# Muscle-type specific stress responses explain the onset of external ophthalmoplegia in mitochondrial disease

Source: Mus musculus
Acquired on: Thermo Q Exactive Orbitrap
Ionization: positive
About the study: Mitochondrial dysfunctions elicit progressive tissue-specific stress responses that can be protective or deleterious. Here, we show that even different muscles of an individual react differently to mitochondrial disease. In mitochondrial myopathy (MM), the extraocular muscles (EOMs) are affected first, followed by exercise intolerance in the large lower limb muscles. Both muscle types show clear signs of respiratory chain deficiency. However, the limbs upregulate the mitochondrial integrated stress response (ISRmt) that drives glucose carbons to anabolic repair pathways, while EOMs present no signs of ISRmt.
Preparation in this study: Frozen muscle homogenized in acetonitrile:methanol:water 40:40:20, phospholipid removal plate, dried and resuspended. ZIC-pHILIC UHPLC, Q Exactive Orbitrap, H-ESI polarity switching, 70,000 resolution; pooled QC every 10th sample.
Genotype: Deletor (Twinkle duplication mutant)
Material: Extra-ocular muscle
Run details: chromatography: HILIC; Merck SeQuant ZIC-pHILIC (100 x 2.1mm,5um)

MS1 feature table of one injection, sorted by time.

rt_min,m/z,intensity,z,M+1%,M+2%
10.63,770.116,5.6e5,-,-,-
10.65,437.068,9.9e5,-,-,-
10.65,508.140,8.4e5,-,-,-
10.65,644.107,8.1e5,-,-,-
10.67,72.055,1.5e6,-,-,-
10.67,295.026,1.3e6,-,-,-
10.67,126.007,6.2e5,-,-,-
10.67,80.964,4.9e5,-,-,-
10.69,57.045,9.0e5,-,-,-
10.69,126.015,8.8e5,-,-,-
10.71,558.120,9.3e5,-,-,-
10.71,757.150,7.1e5,-,-,-
10.73,590.113,1.9e6,-,-,-
10.73,683.134,6.4e5,-,-,-
10.75,382.106,1.9e6,-,-,-
10.75,87.055,7.2e5,-,-,-
10.77,638.190,2.0e6,-,-,-
10.77,433.105,1.5e6,-,-,-
10.84,57.691,6.7e5,-,-,-
10.86,528.175,1.1e6,-,-,-
10.88,540.284,1.2e6,-,-,-
10.88,534.229,1.1e6,-,-,-
10.88,87.055,5.5e5,-,-,-
10.94,135.084,1.4e6,-,-,-
10.96,191.066,1.1e6,-,-,-
10.96,272.091,6.9e5,-,-,-
10.98,186.106,1.5e6,-,-,-
10.98,115.050,1.1e6,-,-,-
10.98,288.074,9.4e5,-,-,-
11.00,129.066,1.1e6,-,-,-
11.02,101.071,1.1e6,-,-,-
11.02,148.073,8.7e5,-,-,-
11.02,150.064,8.3e5,-,-,-
11.04,57.045,1.4e6,-,-,-
11.04,171.076,1.3e6,-,-,-
11.06,102.055,2.1e6,-,-,-
11.06,132.049,9.8e5,-,-,-
11.08,273.075,1.5e6,-,-,-
11.08,319.120,5.9e5,-,-,-
11.08,61.040,5.8e5,-,-,-
